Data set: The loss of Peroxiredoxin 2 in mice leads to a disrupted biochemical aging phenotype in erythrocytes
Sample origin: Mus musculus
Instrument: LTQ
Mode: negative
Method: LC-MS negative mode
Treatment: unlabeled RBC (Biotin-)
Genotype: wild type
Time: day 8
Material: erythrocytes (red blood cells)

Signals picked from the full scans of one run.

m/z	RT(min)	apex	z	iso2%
263.4	5.78	3.0e3	-	-
901.6	5.79	1.0e4	-	-
637.1	5.79	1.0e4	-	-
212.3	5.79	9.6e3	-	-
774.6	5.79	9.1e3	1	-
721.8	5.79	7.9e3	-	-
641.6	5.79	7.8e3	1	-
483.3	5.79	7.6e3	-	-
467.3	5.79	7.2e3	-	-
141.1	5.79	7.1e3	-	-
690.2	5.79	6.1e3	-	-
837.6	5.79	4.1e3	-	-
387.5	5.79	3.3e3	-	-
299.4	5.80	1.4e4	-	-
392.6	5.80	1.2e4	-	-
374.7	5.80	1.1e4	-	-
393.6	5.80	8.8e3	-	-
510.7	5.80	7.9e3	-	-
556.5	5.80	7.9e3	-	-
521.5	5.80	7.6e3	-	-
844.4	5.80	6.9e3	-	-
654.7	5.80	5.4e3	-	-
384.5	5.80	5.2e3	-	-
482.3	5.80	4.3e3	-	-
568.5	5.80	4.0e3	-	-
824.1	5.80	3.3e3	-	-
787.7	5.80	3.1e3	-	-
322.7	5.80	2.8e3	-	-
561.6	5.80	1.2e4	-	-
497.4	5.80	1.2e4	-	-
410.6	5.80	9.6e3	-	-
668.6	5.80	9.0e3	-	-
622.7	5.80	8.3e3	-	-
890.0	5.80	6.7e3	-	-
748.7	5.80	6.0e3	-	-
118.2	5.80	5.3e3	-	-
706.8	5.80	5.0e3	-	-
803.5	5.80	4.3e3	-	-
633.8	5.80	4.0e3	-	-
707.6	5.80	3.8e3	-	-
240.2	5.80	3.6e3	-	-
661.8	5.81	9.8e3	-	-
562.6	5.81	9.0e3	-	-
696.9	5.81	8.5e3	1	-
805.3	5.81	7.2e3	-	-
647.7	5.81	7.1e3	-	-
395.4	5.81	6.8e3	-	-
538.6	5.81	6.5e3	-	-
776.7	5.81	6.0e3	-	-
296.3	5.81	5.4e3	-	-
323.4	5.81	4.1e3	-	-
416.4	5.81	4.1e3	-	-
432.5	5.81	3.7e3	-	-
826.2	5.81	3.6e3	-	-
587.7	5.81	3.3e3	-	-
524.7	5.81	2.9e3	-	-
268.3	5.81	2.9e3	-	-
876.6	5.82	1.5e4	-	-
830.9	5.82	1.4e4	-	-
508.5	5.82	8.1e3	-	-
881.4	5.82	7.3e3	-	-
557.8	5.82	7.2e3	-	-
691.1	5.82	7.1e3	-	-
412.7	5.82	6.9e3	-	-
383.3	5.82	6.1e3	-	-
644.5	5.82	5.7e3	-	-
788.8	5.82	4.5e3	-	-
501.5	5.82	3.0e3	-	-
308.4	5.82	3.0e3	-	-
754.8	5.82	2.0e3	-	-
621.6	5.82	1.5e4	-	-
451.4	5.82	1.3e4	-	-
611.7	5.82	8.5e3	-	-
823.6	5.82	8.1e3	-	-
521.1	5.82	6.8e3	-	-
388.5	5.82	6.4e3	-	-
674.7	5.82	5.1e3	-	-
361.4	5.82	4.8e3	-	-
539.6	5.82	4.4e3	-	-
195.1	5.82	4.3e3	-	-
676.7	5.82	3.5e3	-	-
886.1	5.83	1.5e4	-	-
709.4	5.83	8.7e3	-	-
534.5	5.83	7.6e3	-	-
845.5	5.83	6.2e3	-	-
374.4	5.83	5.6e3	-	-
356.5	5.83	5.5e3	-	-
848.4	5.83	5.3e3	-	-
611.5	5.83	5.2e3	-	-
725.6	5.83	2.7e3	-	-
770.5	5.83	2.5e3	-	-
400.7	5.84	1.4e4	1	-
663.7	5.84	1.2e4	-	-
534.8	5.84	7.6e3	-	-
681.2	5.84	6.9e3	-	-
902.7	5.84	6.8e3	-	-
610.5	5.84	6.7e3	-	-
691.9	5.84	6.3e3	-	-
597.9	5.84	5.9e3	-	-
904.0	5.84	5.1e3	-	-
372.0	5.84	4.7e3	-	-
210.1	5.84	4.6e3	-	-
608.9	5.84	3.9e3	-	-
401.1	5.84	9.4e3	-	-
667.6	5.84	8.6e3	-	-
723.0	5.84	8.3e3	-	-
215.3	5.84	8.3e3	-	-
398.7	5.84	6.7e3	-	-
721.6	5.84	6.1e3	-	-
748.5	5.84	4.6e3	-	-
564.3	5.84	4.5e3	-	-
715.8	5.84	4.0e3	-	-
304.4	5.84	2.2e3	-	-
321.5	5.84	1.7e3	-	-
666.1	5.85	8.7e3	-	-
464.5	5.85	7.3e3	-	-
535.6	5.85	7.2e3	-	-
872.3	5.85	6.5e3	-	-
422.7	5.85	5.1e3	-	-
408.7	5.85	4.5e3	-	-
601.4	5.85	4.3e3	-	-
703.7	5.85	4.3e3	-	-
491.1	5.85	3.8e3	-	-
828.1	5.85	3.7e3	-	-
371.1	5.85	3.6e3	-	-
701.7	5.85	3.2e3	-	-
837.0	5.86	7.4e3	-	-
441.3	5.86	6.8e3	1	-
338.7	5.86	5.6e3	-	-
769.5	5.86	2.7e3	-	-
812.4	5.86	1.7e3	-	-
460.5	5.87	1.2e4	-	-
637.5	5.87	9.4e3	-	-
635.5	5.87	7.1e3	1	-
160.3	5.87	5.3e3	-	-
840.0	5.87	4.6e3	-	-
606.2	5.87	4.1e3	-	-
126.1	5.87	3.5e3	-	-
426.5	5.87	3.2e3	-	-
414.2	5.87	3.0e3	-	-
269.3	5.87	1.4e4	-	-
619.9	5.87	1.2e4	-	-
507.7	5.87	1.1e4	-	-
398.4	5.87	6.8e3	-	-
827.7	5.87	4.6e3	-	-
904.7	5.87	4.5e3	-	-
226.1	5.87	4.3e3	-	-
606.7	5.87	4.0e3	-	-
624.5	5.87	3.6e3	-	-
224.3	5.87	2.5e3	-	-
507.2	5.88	1.3e4	-	-
372.8	5.88	7.4e3	-	-
258.4	5.88	5.3e3	-	-
724.2	5.88	4.7e3	-	-
498.6	5.88	4.3e3	-	-
216.3	5.88	4.1e3	-	-
704.9	5.88	3.2e3	-	-
545.3	5.88	3.0e3	-	-
156.2	5.88	2.4e3	-	-
394.5	5.89	1.2e4	-	-
259.0	5.89	6.0e3	-	-
525.0	5.89	5.5e3	-	-
742.5	5.89	1.1e4	-	-
774.7	5.89	5.5e3	-	-
524.3	5.89	4.0e3	-	-
854.3	5.89	3.8e3	-	-
337.5	5.89	2.6e3	-	-
329.4	5.90	5.2e3	-	-
823.1	5.90	4.6e3	-	-
492.5	5.90	4.4e3	-	-
654.0	5.90	4.1e3	-	-
140.2	5.90	3.2e3	-	-
100.2	5.90	2.9e3	-	-
340.2	5.90	2.3e3	-	-
688.4	5.90	1.9e3	-	-
421.6	5.91	5.3e3	-	-
390.7	5.91	5.1e3	-	-
829.4	5.91	4.5e3	-	-
864.7	5.91	3.4e3	-	-
443.0	5.91	3.0e3	-	-
466.5	5.91	2.8e3	-	-
510.1	5.91	2.4e3	-	-
853.4	5.91	2.1e3	-	-
307.2	5.91	4.5e3	-	-
497.3	5.91	3.5e3	-	-
749.6	5.91	2.8e3	-	-
428.6	5.91	2.6e3	-	-
637.2	5.92	1.2e4	-	-
768.3	5.92	7.7e3	-	-
690.5	5.92	5.0e3	-	-
456.5	5.92	4.6e3	-	-
863.0	5.92	4.5e3	-	-
878.7	5.92	4.4e3	-	-
465.3	5.92	4.3e3	-	-
722.4	5.92	3.9e3	-	-
376.2	5.92	3.5e3	-	-
530.3	5.92	3.2e3	-	-
838.0	5.92	2.6e3	-	-
461.0	5.93	1.3e4	-	-
883.1	5.93	1.2e4	-	-
250.3	5.93	1.0e4	-	-
709.8	5.93	6.9e3	-	-
374.8	5.93	5.7e3	-	-
906.0	5.93	5.2e3	1	-
689.3	5.93	3.7e3	-	-
438.5	5.93	3.6e3	-	-
361.4	5.93	3.5e3	-	-
887.1	5.94	1.3e4	1	-
743.6	5.94	6.7e3	-	-
408.6	5.94	4.0e3	-	-
434.4	5.94	3.5e3	-	-
228.6	5.94	1.3e4	-	-
796.2	5.94	9.2e3	1	-
890.1	5.94	6.8e3	-	-
845.5	5.94	6.8e3	-	-
544.3	5.94	5.5e3	-	-
644.9	5.95	6.9e3	-	-
681.0	5.95	6.1e3	-	-
465.7	5.95	6.0e3	-	-
803.3	5.95	6.0e3	-	-
801.0	5.95	5.5e3	-	-
694.0	5.95	5.2e3	-	-
244.0	5.95	4.5e3	-	-
443.7	5.95	4.5e3	-	-
754.4	5.95	4.1e3	-	-
337.4	5.96	1.4e4	-	-
397.5	5.96	9.5e3	-	-
905.1	5.96	8.0e3	-	-
242.8	5.96	8.0e3	-	-
763.7	5.96	5.6e3	-	-
286.5	5.96	4.6e3	-	-
673.5	5.96	3.5e3	-	-
523.7	5.96	3.1e3	-	-
328.3	5.96	2.9e3	-	-
601.3	5.96	2.7e3	-	-
850.2	5.96	1.6e3	-	-
473.4	5.96	1.4e4	-	-
868.1	5.96	9.4e3	-	-
717.0	5.96	8.2e3	-	-
872.6	5.96	6.7e3	-	-
477.6	5.96	6.1e3	-	-
338.6	5.96	6.0e3	-	-
732.5	5.96	4.6e3	-	-
534.8	5.96	4.4e3	-	-
504.3	5.96	4.0e3	-	-
247.2	5.96	3.7e3	-	-
744.5	5.96	3.6e3	-	-
235.2	5.96	3.4e3	-	-
563.6	5.96	3.0e3	-	-
746.4	5.97	1.1e4	-	-
804.4	5.97	8.8e3	-	-
478.6	5.97	6.2e3	-	-
891.2	5.97	5.5e3	-	-
522.5	5.97	4.8e3	-	-
641.7	5.97	4.8e3	-	-
220.4	5.97	4.2e3	-	-
395.5	5.97	3.9e3	-	-
654.6	5.97	3.8e3	-	-
202.2	5.97	3.7e3	-	-
380.4	5.97	3.6e3	-	-
925.8	5.97	2.5e3	-	-
665.6	5.98	1.0e4	-	-
663.7	5.98	1.0e4	-	-
746.5	5.98	9.8e3	-	-
109.1	5.98	9.1e3	-	-
251.3	5.98	5.9e3	-	-
521.6	5.98	5.0e3	-	-
734.8	5.98	3.8e3	-	-
802.5	5.98	3.8e3	-	-
422.4	5.98	3.7e3	-	-
208.2	5.98	3.7e3	-	-
579.4	5.98	3.5e3	-	-
625.0	5.98	3.4e3	-	-
769.5	5.98	3.2e3	-	-
515.6	5.98	3.1e3	-	-
893.9	5.98	3.1e3	-	-
828.6	5.98	2.5e3	-	-
451.3	5.98	1.1e4	-	-
651.7	5.98	8.0e3	-	-
690.2	5.98	5.9e3	-	-
737.4	5.98	5.1e3	-	-
176.2	5.98	3.9e3	-	-
878.5	5.98	3.8e3	-	-
684.8	5.98	3.5e3	-	-
100.2	5.98	3.4e3	-	-
489.2	5.98	2.8e3	-	-
639.5	5.99	1.5e4	-	-
432.4	5.99	1.2e4	1	-
431.4	5.99	9.3e3	-	-
845.2	5.99	7.3e3	-	-
869.2	5.99	6.6e3	-	-
691.7	5.99	6.0e3	-	-
144.2	5.99	5.7e3	-	-
906.1	5.99	5.2e3	-	-
618.5	5.99	5.1e3	-	-
623.9	5.99	4.1e3	-	-
292.6	5.99	2.9e3	-	-
657.2	5.99	2.5e3	-	-
505.0	6.00	1.1e4	-	-
477.4	6.00	7.4e3	-	-
148.2	6.00	5.9e3	-	-
689.4	6.00	5.9e3	-	-
749.6	6.00	5.5e3	-	-
692.6	6.00	4.5e3	-	-
892.0	6.00	3.8e3	-	-
580.7	6.00	2.0e3	-	-
662.7	6.01	1.5e4	-	-
541.2	6.01	1.3e4	-	-
666.9	6.01	1.2e4	-	-
540.1	6.01	1.2e4	-	-
421.4	6.01	8.4e3	-	-
355.3	6.01	7.5e3	-	-
261.3	6.01	7.4e3	-	-
682.0	6.01	5.5e3	-	-
613.4	6.01	5.4e3	-	-
426.5	6.01	4.8e3	-	-
881.1	6.01	4.6e3	-	-
323.4	6.01	3.6e3	-	-
273.2	6.01	2.8e3	-	-
156.3	6.01	2.5e3	-	-
725.6	6.01	2.4e3	-	-
398.7	6.01	8.5e3	-	-
723.0	6.01	7.7e3	-	-
826.4	6.01	7.3e3	-	-
661.7	6.01	5.8e3	-	-
265.3	6.01	4.6e3	-	-
276.3	6.01	4.5e3	-	-
608.6	6.01	4.3e3	-	-
326.6	6.01	4.2e3	-	-
428.9	6.01	4.0e3	-	-
442.6	6.01	3.8e3	-	-
669.4	6.01	3.7e3	-	-
606.9	6.01	3.0e3	-	-
700.5	6.01	2.4e3	-	-
616.4	6.01	2.1e3	-	-
779.0	6.02	1.3e4	-	-
167.1	6.02	1.3e4	-	-
610.1	6.02	9.5e3	-	-
463.9	6.02	7.6e3	-	-
690.8	6.02	7.4e3	-	-
535.7	6.02	5.3e3	-	-
538.6	6.02	4.4e3	-	-
386.9	6.02	4.3e3	-	-
415.5	6.02	3.8e3	-	-
780.7	6.02	3.6e3	-	-
711.5	6.02	2.7e3	-	-
307.2	6.02	2.5e3	-	-
243.0	6.03	1.1e4	-	-
877.7	6.03	1.0e4	-	-
637.4	6.03	8.4e3	-	-
170.3	6.03	7.4e3	-	-
738.5	6.03	6.7e3	-	-
437.5	6.03	6.3e3	-	-
562.6	6.03	4.9e3	-	-
204.1	6.03	4.7e3	-	-
627.4	6.03	4.1e3	-	-
714.6	6.03	3.1e3	-	-
496.6	6.03	2.7e3	-	-
779.3	6.03	1.4e4	-	-
609.7	6.03	1.2e4	-	-
611.5	6.03	8.3e3	-	-
723.4	6.03	7.2e3	-	-
903.7	6.03	6.2e3	-	-
724.9	6.03	4.7e3	-	-
710.9	6.03	3.1e3	-	-
625.8	6.03	2.9e3	-	-
812.4	6.03	2.7e3	-	-
695.6	6.04	8.3e3	-	-
827.5	6.04	6.4e3	-	-
375.1	6.04	6.2e3	-	-
562.5	6.04	5.5e3	-	-
401.5	6.04	4.9e3	-	-
716.0	6.04	3.8e3	-	-
413.5	6.04	3.0e3	-	-
879.1	6.04	2.7e3	-	-
289.6	6.04	2.2e3	-	-
806.0	6.05	1.2e4	-	-
634.0	6.05	7.2e3	-	-
804.7	6.05	6.9e3	-	-
363.4	6.05	6.1e3	-	-
848.7	6.05	4.7e3	-	-
441.3	6.05	4.5e3	-	-
203.1	6.05	4.4e3	-	-
674.8	6.05	4.4e3	1	-
196.1	6.05	3.6e3	-	-
142.3	6.05	2.9e3	-	-
217.2	6.05	2.9e3	-	-
278.2	6.06	1.4e4	-	-
499.5	6.06	8.1e3	-	-
780.3	6.06	5.4e3	-	-
905.9	6.06	3.7e3	-	-
673.6	6.06	2.8e3	-	-
261.3	6.06	1.4e4	-	-
242.7	6.06	9.8e3	-	-
262.3	6.06	6.4e3	-	-
453.5	6.06	5.2e3	-	-
735.8	6.06	4.0e3	-	-
542.2	6.06	3.6e3	-	-
811.3	6.06	3.5e3	-	-
707.8	6.06	3.4e3	-	-
